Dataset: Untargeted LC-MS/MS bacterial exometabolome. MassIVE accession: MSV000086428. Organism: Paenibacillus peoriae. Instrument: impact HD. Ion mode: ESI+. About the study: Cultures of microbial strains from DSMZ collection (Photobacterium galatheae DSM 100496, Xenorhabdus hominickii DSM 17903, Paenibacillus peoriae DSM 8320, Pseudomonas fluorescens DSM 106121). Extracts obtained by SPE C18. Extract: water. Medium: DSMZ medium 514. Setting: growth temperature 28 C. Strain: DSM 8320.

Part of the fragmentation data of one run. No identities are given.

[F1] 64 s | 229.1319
TOP (above 50% of base peak):
70.014, 181.068
HIGH (15-50%):
125.032, 83.997
MID (4-15%):
209.068, 104.992, 182.072, 229.133, 116.030, 116.947, 71.021

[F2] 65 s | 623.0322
TOP (above 50% of base peak):
623.032, 540.004
HIGH (15-50%):
558.015, 477.984, 393.961
MID (4-15%):
475.988, 455.980, 413.968, 415.963, 541.005, 331.941, 351.948, 289.926
LOW (below 4%):
457.980, 353.944, 155.049, 478.986

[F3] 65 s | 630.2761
TOP (above 50% of base peak):
444.203, 501.225
HIGH (15-50%):
274.122, 331.147, 171.046, 502.231, 445.205
MID (4-15%):
155.049, 388.175, 357.167, 369.166, 189.059, 199.080, 256.110, 630.275, 313.137, 260.105, 351.154, 355.152, 127.049, 159.044, 275.124

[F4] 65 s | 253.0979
TOP (above 50% of base peak):
120.041
HIGH (15-50%):
98.931, 166.054, 150.935
MID (4-15%):
132.922, 116.946, 168.948, 134.959, 194.971, 148.938, 210.946, 144.045, 152.973, 84.033, 166.949, 195.090, 103.011, 121.044, 131.013, 167.940, 162.057, 142.916

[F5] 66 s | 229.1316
TOP (above 50% of base peak):
70.014, 181.068
HIGH (15-50%):
83.997, 125.033
MID (4-15%):
84.033, 71.016, 209.064, 153.068, 110.035, 149.026, 150.933

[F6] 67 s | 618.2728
TOP (above 50% of base peak):
540.004, 189.059
HIGH (15-50%):
477.986, 558.014, 475.988, 430.186, 455.981, 393.961, 317.094, 413.969
MID (4-15%):
415.965, 244.110, 276.102, 86.050, 331.940, 315.117, 402.190, 351.947, 190.062, 412.175, 286.124, 145.025

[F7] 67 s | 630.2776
TOP (above 50% of base peak):
501.227, 444.202
HIGH (15-50%):
331.148, 502.230, 274.122, 171.046, 445.207
MID (4-15%):
260.104, 357.166, 388.174, 189.059, 483.218, 185.064, 155.048, 332.149, 242.094, 268.110, 355.148, 412.174, 86.013, 337.138, 199.082

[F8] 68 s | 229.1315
TOP (above 50% of base peak):
70.013, 86.049
HIGH (15-50%):
181.069, 83.997, 84.034, 71.018
MID (4-15%):
125.031, 209.068, 116.945, 104.991, 229.132, 80.002, 186.896, 158.060, 132.919, 151.007, 182.072, 153.070, 196.040, 98.930, 149.070, 152.021

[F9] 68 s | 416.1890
TOP (above 50% of base peak):
173.025, 145.026, 129.064
HIGH (15-50%):
186.095, 299.157, 86.012, 414.188
MID (4-15%):
215.114, 189.060, 175.079, 171.048, 290.117, 199.046, 143.046, 244.071, 295.139, 155.048, 86.048, 288.136, 70.015, 226.095, 84.033

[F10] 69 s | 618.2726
TOP (above 50% of base peak):
540.004, 189.059
HIGH (15-50%):
558.015, 477.985, 475.989, 86.050, 317.094, 455.980, 430.186
MID (4-15%):
393.962, 413.969, 244.107, 276.102, 415.965, 331.938, 351.947, 343.146, 187.043, 286.123, 190.062, 315.113, 145.025

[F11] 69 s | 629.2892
TOP (above 50% of base peak):
501.226
HIGH (15-50%):
331.148, 502.229, 444.201, 171.046
MID (4-15%):
155.048, 357.164, 629.290, 274.123, 242.092, 355.148, 127.047, 189.059, 388.175, 337.138, 185.063, 472.195, 626.283, 260.103, 445.204, 627.276, 234.087

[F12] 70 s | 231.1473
TOP (above 50% of base peak):
86.050
HIGH (15-50%):
150.934, 70.014, 148.936
MID (4-15%):
132.921, 166.951, 87.052, 98.931, 69.018, 168.947, 90.900, 142.920, 175.088, 116.946, 210.947, 118.983

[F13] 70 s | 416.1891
TOP (above 50% of base peak):
173.026, 129.065, 145.026
HIGH (15-50%):
186.095, 299.156, 215.113, 171.048, 414.189, 127.012, 288.139
MID (4-15%):
86.014, 155.049, 199.044, 295.136, 216.073, 143.082, 84.032, 189.060, 272.144, 143.047, 290.117, 130.067

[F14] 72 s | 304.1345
TOP (above 50% of base peak):
86.049, 143.082, 132.064, 132.029
HIGH (15-50%):
145.026, 159.082, 127.013, 86.013, 173.025, 127.996
MID (4-15%):
189.095, 120.040, 69.977, 116.030, 99.996, 99.012, 155.048, 73.973, 70.014, 159.059, 189.061, 127.050

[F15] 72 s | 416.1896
TOP (above 50% of base peak):
173.025, 129.064, 145.026
HIGH (15-50%):
215.114, 299.155, 186.095, 171.045, 86.013, 288.138
MID (4-15%):
84.033, 272.141, 414.191, 199.045, 155.048, 189.058, 175.078, 244.072, 370.196, 187.080, 245.092, 216.074, 295.138

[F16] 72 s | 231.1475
TOP (above 50% of base peak):
86.049
HIGH (15-50%):
150.935, 70.015
MID (4-15%):
148.938, 132.921, 168.951, 84.034, 120.041, 69.017, 175.088, 71.017, 98.930, 149.925, 146.941

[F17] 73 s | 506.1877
TOP (above 50% of base peak):
318.115
HIGH (15-50%):
171.046, 86.013, 143.047, 205.056, 113.030
MID (4-15%):
319.117, 189.059, 161.042, 148.026, 187.045, 300.104

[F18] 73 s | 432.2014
TOP (above 50% of base peak):
143.083, 173.026, 189.059, 86.049, 145.026, 187.044, 262.084
HIGH (15-50%):
188.041, 159.045, 171.046, 147.042, 175.079, 141.031, 129.065, 127.013, 102.011, 86.012, 143.048, 318.119, 155.049, 127.049, 244.072

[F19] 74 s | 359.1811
TOP (above 50% of base peak):
189.059
HIGH (15-50%):
86.013, 143.083
MID (4-15%):
86.050, 190.063

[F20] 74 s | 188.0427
TOP (above 50% of base peak):
118.025, 143.038
HIGH (15-50%):
146.026, 115.014, 144.045, 142.030, 117.018, 91.008
MID (4-15%):
86.013, 119.028, 170.029, 116.020, 155.029

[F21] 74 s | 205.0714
TOP (above 50% of base peak):
118.025, 146.025
HIGH (15-50%):
143.038, 144.045, 132.044, 142.030, 115.014, 170.030, 130.028, 159.060
MID (4-15%):
188.042, 117.019, 147.029, 119.029, 91.008, 145.048

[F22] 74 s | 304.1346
TOP (above 50% of base peak):
86.050, 132.065, 143.083, 145.026
HIGH (15-50%):
132.028, 189.097, 127.013, 127.996, 86.013
MID (4-15%):
173.025, 99.012, 99.996, 73.974, 159.080, 87.054, 69.977, 144.086, 133.068, 116.030, 171.083, 240.112, 87.992

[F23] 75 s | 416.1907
TOP (above 50% of base peak):
173.025, 129.064
HIGH (15-50%):
145.026, 186.095, 215.114, 299.156, 171.046, 86.013, 414.188, 143.047
MID (4-15%):
189.060, 272.142, 288.139, 127.047, 245.091, 84.032, 70.014, 155.047, 188.042, 127.012, 173.063, 216.073

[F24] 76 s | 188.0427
TOP (above 50% of base peak):
118.025, 143.038
HIGH (15-50%):
115.014, 146.025, 144.045, 142.030, 91.008, 117.018
MID (4-15%):
170.030, 119.028, 86.013, 116.019

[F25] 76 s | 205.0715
TOP (above 50% of base peak):
118.025, 146.025, 143.038
HIGH (15-50%):
144.045, 132.044, 142.030, 130.028, 115.014, 170.030
MID (4-15%):
159.060, 188.042, 117.018, 147.029, 119.029, 91.008, 145.049

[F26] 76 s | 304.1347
TOP (above 50% of base peak):
132.065, 86.050, 143.083
HIGH (15-50%):
145.026, 132.029, 127.013, 189.095
MID (4-15%):
127.997, 86.012, 99.012, 173.026, 99.996, 240.114, 73.974, 87.053, 159.081, 144.086, 133.067, 69.977, 146.029, 120.041, 117.026

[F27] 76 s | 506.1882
TOP (above 50% of base peak):
318.116
HIGH (15-50%):
171.046, 86.013, 143.046, 205.056, 113.030
MID (4-15%):
319.120, 161.043, 189.058, 148.027, 300.103

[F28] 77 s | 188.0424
TOP (above 50% of base peak):
118.025, 143.038
HIGH (15-50%):
115.013, 144.045, 146.025, 142.030, 91.008, 117.019
MID (4-15%):
170.030, 119.029, 116.018, 86.013

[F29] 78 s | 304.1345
TOP (above 50% of base peak):
132.064, 86.050, 143.083
HIGH (15-50%):
145.026, 132.028, 127.012, 127.997, 189.096
MID (4-15%):
99.996, 99.011, 73.974, 173.027, 116.031, 86.012, 240.112, 69.977, 87.053, 159.080, 133.069, 171.083, 144.088, 117.024

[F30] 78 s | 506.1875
TOP (above 50% of base peak):
318.115
HIGH (15-50%):
171.046, 86.013, 143.046, 205.057
MID (4-15%):
113.030, 319.119, 161.042, 189.059, 148.027, 300.104

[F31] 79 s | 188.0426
TOP (above 50% of base peak):
118.026, 143.038
HIGH (15-50%):
115.014, 146.025, 144.045, 142.029, 117.017
MID (4-15%):
170.029, 91.009, 86.014, 119.028, 155.024, 145.048

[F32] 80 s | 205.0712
TOP (above 50% of base peak):
118.025, 146.025
HIGH (15-50%):
143.037, 144.045, 132.043, 142.030, 115.014, 130.028, 170.029
MID (4-15%):
159.059, 188.043, 117.018, 147.029, 119.029, 91.008, 145.049, 160.045

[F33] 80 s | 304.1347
TOP (above 50% of base peak):
86.049, 143.083, 132.065, 132.029
HIGH (15-50%):
145.026, 86.013, 189.095, 127.012
MID (4-15%):
127.997, 173.025, 240.112, 99.011, 159.080, 144.086, 73.973, 99.996, 133.032, 115.993, 83.997, 85.977, 69.977

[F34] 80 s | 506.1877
TOP (above 50% of base peak):
318.115
HIGH (15-50%):
171.045, 86.013, 143.046, 205.057, 113.030, 319.118
MID (4-15%):
161.042, 148.026, 189.059, 172.049

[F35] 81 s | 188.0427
TOP (above 50% of base peak):
118.025, 143.037
HIGH (15-50%):
115.014, 146.025, 144.045, 142.030, 91.009
MID (4-15%):
86.013, 117.017, 116.020, 119.028, 170.029, 138.986, 120.974

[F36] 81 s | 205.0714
TOP (above 50% of base peak):
118.025, 146.025
HIGH (15-50%):
143.038, 144.045, 132.044, 130.028, 115.014, 170.030, 142.030, 159.059, 188.042
MID (4-15%):
117.018, 91.009, 147.029, 119.029, 160.043, 136.994

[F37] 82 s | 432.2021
TOP (above 50% of base peak):
189.059, 86.050, 173.026, 143.084
HIGH (15-50%):
145.026, 147.043, 262.085, 171.081, 148.027, 318.113, 127.012, 86.013, 171.046, 159.043
MID (4-15%):
198.062, 144.087, 141.030, 143.045, 244.072, 130.011, 187.043, 127.049

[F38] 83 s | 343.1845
TOP (above 50% of base peak):
187.079, 127.049
HIGH (15-50%):
155.048, 70.014, 116.031, 173.062, 244.108, 143.083, 255.125, 129.064, 72.030
MID (4-15%):
329.179, 199.080, 84.034, 104.991, 175.088, 188.080, 183.084, 83.996, 215.115, 86.050, 163.043

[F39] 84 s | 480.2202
TOP (above 50% of base peak):
299.155, 129.064, 173.026
HIGH (15-50%):
244.073, 189.060, 414.188, 145.026, 186.094, 301.098, 244.109, 155.049, 344.145, 129.029, 216.077, 127.013, 418.221, 101.027, 295.140, 198.058
MID (4-15%):
199.046, 187.045, 475.245

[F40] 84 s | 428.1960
TOP (above 50% of base peak):
159.044, 189.058, 329.180
HIGH (15-50%):
187.043, 141.031, 255.126, 102.012, 70.014, 143.082, 127.049, 86.049, 171.045, 171.082, 86.013, 312.154, 173.025, 318.116, 278.132, 244.074, 155.048, 262.083, 272.153

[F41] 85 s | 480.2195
TOP (above 50% of base peak):
299.155, 173.026, 129.064, 145.026
HIGH (15-50%):
101.028, 186.099, 129.029, 414.189, 344.141, 244.073, 189.062, 199.048, 475.246, 418.222, 155.047, 171.045, 127.049, 301.096, 471.216, 190.059, 300.156, 217.058

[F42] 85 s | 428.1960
TOP (above 50% of base peak):
189.059, 159.044, 329.180, 187.043, 141.030
HIGH (15-50%):
102.012, 171.083, 278.133, 155.048, 127.049, 312.150, 171.047, 143.083, 70.014, 255.126
MID (4-15%):
83.997, 330.181, 227.079, 262.087, 169.033, 86.050, 145.027

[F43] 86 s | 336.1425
TOP (above 50% of base peak):
189.059, 120.041
HIGH (15-50%):
86.013
MID (4-15%):
110.030, 190.059, 98.932, 200.046, 121.045, 156.041, 84.034, 167.062, 116.945, 129.065, 136.043, 177.077, 195.059, 166.056, 175.057, 127.013, 250.947, 146.026, 194.054

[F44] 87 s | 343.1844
TOP (above 50% of base peak):
187.080, 127.049, 173.061, 116.031, 155.048, 70.014, 215.115, 143.083
HIGH (15-50%):
329.183, 163.043, 244.108, 104.990, 255.125, 72.030, 129.065
MID (4-15%):
175.091, 156.053, 86.050, 227.077, 199.082, 169.105, 171.083

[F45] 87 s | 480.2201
TOP (above 50% of base peak):
299.155, 173.025, 129.064, 145.025
HIGH (15-50%):
244.072, 186.094, 414.191, 129.029, 418.218, 189.058, 475.251, 244.110, 171.047, 101.028, 295.138, 269.107, 143.046, 127.046, 187.043
MID (4-15%):
216.073, 155.048, 198.062

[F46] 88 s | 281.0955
TOP (above 50% of base peak):
120.041, 188.043, 146.025
HIGH (15-50%):
98.931, 116.946, 136.039, 144.046, 134.960
MID (4-15%):
166.054, 152.973, 121.045, 103.011, 118.025, 194.990, 159.059, 170.030, 116.031, 137.041, 175.056, 132.042, 119.010, 91.009

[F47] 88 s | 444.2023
TOP (above 50% of base peak):
288.102
HIGH (15-50%):
155.049, 276.100, 70.014, 289.107, 129.065, 127.048, 86.013
MID (4-15%):
143.082, 189.060, 86.050, 171.044, 191.040, 245.092, 187.044, 286.123, 148.027, 143.046, 258.090, 270.092, 159.043, 102.012

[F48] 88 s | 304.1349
TOP (above 50% of base peak):
86.049, 143.082, 132.029, 132.065
HIGH (15-50%):
86.013, 145.026, 127.013
MID (4-15%):
127.995, 73.973, 183.083, 116.030, 83.996, 144.086, 159.080, 87.053, 173.025, 189.093, 110.029, 99.011, 99.993, 87.016, 85.977

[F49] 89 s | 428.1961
TOP (above 50% of base peak):
159.044, 189.059, 329.180
HIGH (15-50%):
141.030, 187.043, 278.131, 155.049, 312.152, 171.082, 102.012, 171.046, 143.083, 262.085, 127.048, 70.015
MID (4-15%):
244.072, 124.001, 86.013, 175.089, 318.115, 272.153, 198.060

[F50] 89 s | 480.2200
TOP (above 50% of base peak):
299.153, 129.065, 173.025
HIGH (15-50%):
129.028, 186.097, 101.028, 414.191, 475.246, 244.070, 145.025, 418.220, 301.099, 171.045, 189.060, 143.045, 216.073, 300.156, 344.142, 199.044, 86.013, 187.043
MID (4-15%):
471.217

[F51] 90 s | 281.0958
TOP (above 50% of base peak):
120.041
HIGH (15-50%):
188.042, 98.932, 146.025, 116.946, 136.040
MID (4-15%):
166.056, 134.959, 152.974, 103.012, 121.045, 130.028, 144.045, 200.043, 118.026, 116.032, 182.029, 132.045, 119.009

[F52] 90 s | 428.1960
TOP (above 50% of base peak):
159.044, 141.030, 329.179, 187.043, 189.060
HIGH (15-50%):
102.011, 312.151, 255.125, 278.134, 318.115, 70.014, 124.001, 244.070, 155.050, 143.083, 171.047, 86.049, 272.152, 169.030
MID (4-15%):
171.081, 127.049, 175.088

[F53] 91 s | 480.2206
TOP (above 50% of base peak):
299.156, 129.065, 173.025, 145.026
HIGH (15-50%):
244.073, 129.028, 414.191, 186.094, 171.044, 475.244, 101.027, 418.223, 199.046, 86.015, 127.012, 295.141, 344.148, 155.046, 189.059, 130.067, 300.159, 141.027

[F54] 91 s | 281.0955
TOP (above 50% of base peak):
120.041
HIGH (15-50%):
98.932, 116.946, 188.042, 146.025, 134.960, 136.040
MID (4-15%):
152.974, 103.011, 144.045, 121.045, 194.990, 200.044, 166.055, 118.025, 159.059, 91.009, 119.010, 175.057, 176.978, 116.030

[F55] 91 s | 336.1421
TOP (above 50% of base peak):
189.059, 120.041
HIGH (15-50%):
86.013, 159.059
MID (4-15%):
132.043, 144.046, 121.044, 170.027, 166.054, 190.063, 130.027, 292.969, 234.042, 98.931, 104.991, 167.060, 149.026, 145.028, 150.029

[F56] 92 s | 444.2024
TOP (above 50% of base peak):
288.102, 276.101
HIGH (15-50%):
143.083, 171.047, 129.066, 155.049, 86.049, 86.012, 143.046, 70.014, 189.060, 289.106
MID (4-15%):
159.044, 191.039, 187.044, 163.039, 127.047, 102.013, 201.061, 136.038, 259.075, 157.064

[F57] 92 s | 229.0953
TOP (above 50% of base peak):
83.997
HIGH (15-50%):
72.030, 138.055
MID (4-15%):
183.084, 86.050, 84.034, 150.935, 118.047, 116.946, 116.034, 149.024

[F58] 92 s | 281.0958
TOP (above 50% of base peak):
120.041
HIGH (15-50%):
98.931, 116.946, 188.043, 136.039, 134.959, 152.974
MID (4-15%):
146.026, 121.044, 166.055, 176.978, 91.007, 103.010, 130.028, 144.044, 175.057, 148.990, 194.991, 119.010, 132.045

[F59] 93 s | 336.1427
TOP (above 50% of base peak):
189.059, 120.042
HIGH (15-50%):
86.013, 159.059
MID (4-15%):
166.055, 144.045, 127.011, 190.062, 132.042, 130.027, 170.032, 292.972, 110.029, 121.046, 143.048, 114.012, 195.061, 103.010, 171.045

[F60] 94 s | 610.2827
TOP (above 50% of base peak):
189.060, 286.124, 155.049, 127.049, 610.284
HIGH (15-50%):
456.200, 422.199, 268.111, 171.046, 325.134, 553.263
MID (4-15%):
485.233, 190.061, 423.202, 343.155, 231.087, 86.013, 244.105, 250.096, 287.124, 145.028, 301.130

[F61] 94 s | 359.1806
TOP (above 50% of base peak):
189.059
HIGH (15-50%):
86.013, 143.083, 86.049
MID (4-15%):
190.063, 163.044, 244.108, 104.990, 147.043

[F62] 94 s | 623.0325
TOP (above 50% of base peak):
623.032, 540.004
HIGH (15-50%):
477.985, 558.014, 475.989
MID (4-15%):
393.961, 455.980, 541.006, 413.968, 415.962, 331.939, 351.948, 289.926
LOW (below 4%):
478.984

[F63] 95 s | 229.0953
TOP (above 50% of base peak):
83.997, 72.030
HIGH (15-50%):
86.050, 183.083, 70.015, 116.031, 84.034
MID (4-15%):
149.025, 90.902, 168.898, 87.054, 184.084, 118.047, 104.992, 214.996
